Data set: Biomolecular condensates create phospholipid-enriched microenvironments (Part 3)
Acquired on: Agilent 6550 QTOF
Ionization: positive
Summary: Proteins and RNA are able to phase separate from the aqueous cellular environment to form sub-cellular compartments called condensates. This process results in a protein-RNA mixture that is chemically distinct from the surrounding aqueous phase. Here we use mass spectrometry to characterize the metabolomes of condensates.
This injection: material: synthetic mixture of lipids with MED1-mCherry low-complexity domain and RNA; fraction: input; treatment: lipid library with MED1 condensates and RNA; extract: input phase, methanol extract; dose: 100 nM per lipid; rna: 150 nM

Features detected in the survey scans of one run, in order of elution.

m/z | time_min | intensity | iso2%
122.096 | 3.38 | 2.4e4 | -
254.176 | 3.38 | 1.9e4 | -
168.103 | 3.38 | 1.8e4 | -
260.166 | 3.40 | 4.8e4 | -
268.105 | 3.41 | 2.3e4 | -
291.264 | 3.41 | 2.1e4 | -
227.201 | 3.43 | 2.0e4 | -
232.119 | 3.46 | 2.3e4 | -
948.719 | 3.48 | 4.2e4 | -
920.687 | 3.63 | 1.9e4 | -
60.044 | 3.66 | 4.5e4 | -
127.015 | 3.83 | 3.0e4 | -
878.641 | 3.84 | 2.6e4 | -
305.157 | 3.88 | 4.9e4 | -
992.745 | 4.01 | 3.7e4 | -
247.128 | 4.01 | 2.3e4 | -
129.066 | 4.22 | 4.3e4 | -
236.096 | 4.24 | 2.0e4 | -
353.233 | 4.28 | 1.8e4 | -
296.107 | 4.31 | 4.0e4 | -
194.103 | 4.34 | 2.1e4 | -
208.170 | 4.36 | 2.2e4 | -
236.096 | 4.57 | 2.0e4 | -
277.144 | 4.59 | 3.9e4 | -
1036.772 | 4.59 | 3.0e4 | -
349.184 | 4.59 | 2.6e4 | -
122.096 | 4.71 | 2.2e4 | -
198.149 | 4.72 | 1.9e4 | -
291.263 | 4.84 | 2.0e4 | -
219.175 | 4.95 | 3.9e4 | -
348.043 | 4.95 | 3.0e4 | -
236.096 | 4.97 | 1.8e4 | -
215.104 | 5.23 | 3.4e4 | -
472.276 | 5.23 | 2.4e4 | -
208.170 | 5.23 | 1.8e4 | -
1080.798 | 5.28 | 3.5e4 | -
549.417 | 5.28 | 2.8e4 | -
371.228 | 5.33 | 3.6e4 | -
1052.767 | 5.47 | 1.8e4 | -
376.172 | 5.53 | 2.3e4 | -
280.208 | 5.60 | 2.9e4 | -
1124.824 | 5.78 | 4.0e4 | -
516.302 | 5.83 | 3.5e4 | -
557.415 | 5.93 | 2.8e4 | -
1096.793 | 5.95 | 2.0e4 | -
350.059 | 6.03 | 3.0e4 | -
1168.850 | 6.16 | 3.4e4 | -
282.207 | 6.29 | 1.9e4 | -
579.428 | 6.31 | 3.9e4 | -
560.328 | 6.39 | 4.7e4 | -
208.170 | 6.42 | 3.0e4 | -
275.175 | 6.49 | 2.1e4 | -
1212.876 | 6.52 | 2.6e4 | -
921.244 | 6.64 | 2.9e4 | -
601.441 | 6.67 | 4.6e4 | -
317.057 | 6.71 | 1.9e4 | -
302.197 | 6.77 | 1.9e4 | -
249.108 | 6.97 | 3.3e4 | -
623.454 | 6.99 | 4.3e4 | -
764.136 | 6.99 | 2.7e4 | -
141.066 | 7.02 | 2.5e4 | -
173.092 | 7.07 | 2.1e4 | -
609.146 | 7.20 | 3.5e4 | -
901.237 | 7.20 | 3.3e4 | -
645.467 | 7.29 | 4.6e4 | -
166.087 | 7.47 | 2.3e4 | -
116.107 | 7.50 | 2.4e4 | -
372.078 | 7.50 | 2.2e4 | -
667.480 | 7.55 | 4.0e4 | -
190.090 | 7.57 | 2.0e4 | -
692.407 | 7.65 | 3.8e4 | -
427.390 | 7.75 | 3.4e4 | -
689.493 | 7.81 | 3.4e4 | -
224.119 | 7.83 | 3.1e4 | -
629.153 | 7.85 | 3.2e4 | -
176.093 | 7.86 | 3.8e4 | -
272.080 | 7.86 | 3.6e4 | -
224.123 | 7.88 | 2.4e4 | -
609.146 | 7.88 | 1.0e4 | -
343.112 | 7.91 | 1.7e4 | -
253.131 | 7.93 | 3.2e4 | -
270.156 | 7.93 | 2.6e4 | -
323.135 | 7.93 | 1.6e4 | -
943.225 | 7.93 | 1.3e4 | -
275.111 | 7.95 | 4.2e4 | -
424.270 | 7.95 | 2.6e4 | -
259.131 | 7.96 | 2.2e4 | -
128.058 | 7.96 | 1.9e4 | -
736.433 | 8.03 | 2.4e4 | -
321.315 | 8.06 | 2.0e4 | -
301.140 | 8.10 | 4.7e4 | -
331.054 | 8.10 | 3.9e4 | -
711.506 | 8.10 | 2.2e4 | -
230.064 | 8.14 | 4.8e4 | -
132.102 | 8.16 | 4.4e4 | -
144.066 | 8.16 | 2.6e4 | -
362.059 | 8.16 | 2.1e4 | -
168.102 | 8.16 | 1.6e4 | -
424.270 | 8.18 | 2.5e4 | -
250.144 | 8.18 | 1.2e4 | -
747.535 | 8.20 | 3.2e4 | -
346.010 | 8.21 | 1.5e4 | -
393.057 | 8.21 | 1.3e4 | -
208.047 | 8.23 | 1.6e4 | -
280.191 | 8.23 | 1.2e4 | -
324.217 | 8.24 | 1.3e4 | -
327.253 | 8.24 | 1.0e4 | -
240.232 | 8.26 | 2.6e4 | -
338.233 | 8.26 | 1.3e4 | -
425.288 | 8.33 | 2.2e4 | -
167.080 | 8.33 | 1.3e4 | -
299.222 | 8.33 | 1.1e4 | -
153.064 | 8.34 | 1.8e4 | -
188.091 | 8.34 | 1.5e4 | -
376.211 | 8.34 | 1.3e4 | -
332.184 | 8.36 | 3.6e4 | -
359.184 | 8.36 | 1.4e4 | -
235.128 | 8.36 | 1.2e4 | -
177.088 | 8.38 | 3.8e4 | -
733.519 | 8.38 | 1.6e4 | -
200.053 | 8.38 | 1.1e4 | -
319.137 | 8.39 | 4.3e4 | -
229.119 | 8.39 | 1.5e4 | -
297.155 | 8.39 | 1.4e4 | -
780.459 | 8.39 | 1.4e4 | -
261.145 | 8.39 | 1.4e4 | -
267.195 | 8.39 | 1.1e4 | -
314.182 | 8.41 | 3.5e4 | -
60.054 | 8.41 | 1.6e4 | -
307.150 | 8.41 | 1.3e4 | -
206.078 | 8.41 | 1.3e4 | -
391.019 | 8.43 | 2.6e4 | -
214.033 | 8.43 | 1.7e4 | -
249.109 | 8.48 | 3.3e4 | -
769.549 | 8.48 | 2.1e4 | -
146.045 | 8.48 | 1.5e4 | -
192.051 | 8.49 | 4.0e4 | -
271.183 | 8.51 | 2.0e4 | -
143.118 | 8.51 | 1.6e4 | -
775.594 | 8.51 | 1.4e4 | -
134.081 | 8.51 | 1.4e4 | -
280.191 | 8.51 | 1.3e4 | -
315.263 | 8.53 | 3.2e4 | -
241.216 | 8.56 | 2.5e4 | -
162.077 | 8.56 | 1.5e4 | -
222.120 | 8.57 | 2.4e4 | -
173.056 | 8.59 | 2.8e4 | -
227.163 | 8.59 | 2.0e4 | -
165.055 | 8.59 | 1.9e4 | -
241.181 | 8.59 | 1.6e4 | -
171.138 | 8.59 | 1.4e4 | -
261.242 | 8.59 | 1.1e4 | -
774.590 | 8.61 | 4.3e4 | -
263.235 | 8.61 | 3.3e4 | -
353.233 | 8.61 | 2.4e4 | -
196.170 | 8.61 | 2.2e4 | -
219.173 | 8.61 | 1.6e4 | -
297.278 | 8.61 | 1.3e4 | -
585.430 | 8.61 | 1.1e4 | -
176.103 | 8.61 | 1.1e4 | -
255.158 | 8.61 | 9.6e3 | -
209.155 | 8.62 | 3.0e4 | -
190.106 | 8.62 | 1.9e4 | -
226.189 | 8.62 | 1.8e4 | -
254.175 | 8.62 | 1.5e4 | -
299.258 | 8.62 | 1.4e4 | -
755.532 | 8.62 | 1.1e4 | -
292.273 | 8.62 | 8.5e3 | -
208.160 | 8.64 | 3.8e4 | -
121.051 | 8.64 | 2.4e4 | -
277.251 | 8.64 | 2.3e4 | -
266.212 | 8.64 | 2.2e4 | -
209.189 | 8.64 | 2.1e4 | -
313.273 | 8.64 | 1.6e4 | -
213.149 | 8.64 | 1.5e4 | -
282.279 | 8.64 | 1.4e4 | -
278.182 | 8.64 | 1.4e4 | -
271.227 | 8.64 | 1.3e4 | -
267.195 | 8.64 | 1.3e4 | -
265.181 | 8.64 | 1.3e4 | -
442.280 | 8.64 | 1.1e4 | -
224.165 | 8.64 | 1.1e4 | -
199.135 | 8.64 | 1.0e4 | -
410.253 | 8.66 | 2.7e4 | -
307.299 | 8.66 | 2.6e4 | -
255.232 | 8.66 | 2.2e4 | -
335.331 | 8.66 | 2.2e4 | -
354.230 | 8.66 | 2.2e4 | -
394.259 | 8.66 | 2.0e4 | -
207.066 | 8.66 | 1.3e4 | -
279.269 | 8.66 | 1.1e4 | -
317.284 | 8.66 | 8.5e3 | -
281.174 | 8.66 | 8.4e3 | -
261.221 | 8.66 | 7.7e3 | -
162.004 | 8.68 | 2.3e4 | -
89.070 | 8.68 | 2.3e4 | -
250.987 | 8.68 | 1.6e4 | -
265.253 | 8.68 | 1.6e4 | -
309.206 | 8.68 | 1.6e4 | -
267.159 | 8.68 | 1.6e4 | -
